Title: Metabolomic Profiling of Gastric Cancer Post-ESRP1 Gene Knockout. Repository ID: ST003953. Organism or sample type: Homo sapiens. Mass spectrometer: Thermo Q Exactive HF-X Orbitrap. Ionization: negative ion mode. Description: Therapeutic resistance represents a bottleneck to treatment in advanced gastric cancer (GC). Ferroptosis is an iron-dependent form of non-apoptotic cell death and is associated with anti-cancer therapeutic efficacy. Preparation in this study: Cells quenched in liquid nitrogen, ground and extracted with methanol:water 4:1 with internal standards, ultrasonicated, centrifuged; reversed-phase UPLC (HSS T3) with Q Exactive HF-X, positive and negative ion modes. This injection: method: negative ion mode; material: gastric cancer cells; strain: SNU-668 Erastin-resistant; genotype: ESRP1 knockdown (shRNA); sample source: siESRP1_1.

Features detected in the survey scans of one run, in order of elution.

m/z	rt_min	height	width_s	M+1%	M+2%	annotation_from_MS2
80.974	5.53	5.3e6	7	-	-
92.927	5.57	6.3e6	2	-	-
110.925	5.57	4.4e6	4	-	-
80.974	5.58	5.1e6	4	-	-
128.891	5.60	1.1e7	36	-	-
269.891	5.61	3.9e6	53	-	-
209.949	5.63	2.3e7	33	-	-
244.869	5.63	7.7e6	56	-	-
246.867	5.63	4.1e6	50	-	-
91.003	5.65	4.7e7	4	-	-
242.872	5.65	6.4e6	56	28	-
80.974	5.65	5.5e6	6	-	-
91.003	5.67	4.8e7	4	-	-
148.949	5.67	2.3e7	112	13	48
158.978	5.67	1.8e7	11	13	14
254.898	5.68	1.2e7	66	23	32
281.917	5.68	5.0e6	63	-	-
110.925	5.68	5.1e6	20	-	-
262.930	5.71	6.7e6	86	-	-
187.097	5.71	4.6e6	3	9	-
252.901	5.71	1.2e7	71	-	-
165.939	5.71	7.8e6	45	13	43
264.927	5.71	4.0e6	78	-	-
92.927	5.72	5.7e6	3	-	-
80.974	5.74	6.0e6	5	-	-
599.267	5.78	5.0e6	2	70	-
89.023	5.78	1.8e7	81	-	-
94.924	5.78	4.6e6	2	-	-
160.841	5.81	9.4e7	24	3	95
91.003	5.81	5.3e7	15	-	-
164.835	5.81	2.9e7	25	-	-
279.920	5.81	8.2e6	69	-	-
158.846	5.81	6.5e6	24	-	-
139.921	5.82	3.9e6	55	8	65
138.920	5.83	2.8e7	67	1	76
80.974	5.83	7.9e6	4	-	-
158.978	5.84	1.1e7	5	-	-
271.888	5.85	3.8e6	49	23	-
80.974	5.86	1.0e7	3	-	-
165.978	5.86	6.7e6	3	7	10
142.914	5.86	5.3e6	67	11	-
82.971	5.86	4.3e6	3	-	-
234.840	5.86	4.1e6	31	-	-
155.910	5.90	2.5e7	44	13	72
192.958	5.90	4.7e6	48	-	-
159.905	5.90	4.6e6	45	8	-
130.888	5.91	1.3e7	68	-	-
128.891	5.91	1.3e7	8	-	-
119.946	5.91	4.6e6	8	-	-
132.885	5.92	5.9e6	60	-	-
182.929	5.94	5.9e7	16	13	45
94.924	5.94	1.3e7	4	-	-
685.200	5.94	9.3e6	5	37	14
82.971	5.94	5.6e6	7	-	-
242.176	5.94	3.9e6	2	15	-
80.974	5.96	1.4e7	5	-	-
221.081	5.97	1.7e8	2	13	1
381.923	5.97	6.8e6	2	9	84
279.040	5.97	6.5e6	2	15	38
315.004	5.97	5.3e6	2	20	73
155.910	5.98	1.8e7	6	-	-
421.142	5.98	6.3e6	3	22	31
303.145	6.00	9.1e6	2	14	-	C14H23O7-
209.948	6.01	2.1e8	15	12	14
82.971	6.02	6.5e6	6	-	-
112.985	6.03	4.6e6	21	-	-
449.173	6.04	5.0e6	3	28	35
80.974	6.04	1.8e7	5	-	-
119.946	6.04	1.0e7	8	-	-
108.901	6.04	4.3e6	2	-	-
209.943	6.06	4.3e6	4	-	-
89.023	6.07	1.4e7	2	-	-
353.179	6.07	5.2e6	5	20	5
411.305	6.08	3.6e7	2	26	4
447.281	6.08	3.6e7	2	25	30
469.263	6.08	6.2e6	3	30	34
189.857	6.08	4.6e6	32	-	-
80.974	6.09	1.9e7	3	-	-
96.921	6.09	3.8e6	26	-	-
91.003	6.11	4.2e7	16	-	-
92.927	6.11	3.0e7	44	-	-
187.860	6.11	6.9e6	32	-	-
89.023	6.12	1.4e7	7	-	-
119.946	6.13	1.5e7	6	-	-
207.836	6.15	1.7e7	14	-	-
205.839	6.15	1.6e7	14	-	-
193.815	6.15	8.1e6	20	-	-
112.985	6.15	5.7e6	10	-	-
209.833	6.15	5.0e6	13	-	-
94.924	6.16	2.0e7	14	-	-
265.148	6.16	5.3e6	3	14	-
197.807	6.17	1.5e8	20	3	49
195.810	6.17	1.2e8	20	2	1
201.801	6.17	1.5e7	20	-	-
82.971	6.17	6.5e6	4	-	-
172.842	6.18	6.0e6	12	-	-
297.153	6.18	5.7e6	4	19	6
174.839	6.19	5.5e6	12	-	-
100.932	6.19	4.4e6	5	-	-
524.277	6.19	6.5e6	3	32	-	LPE 22:6, C27H44NO7P [M-H]-
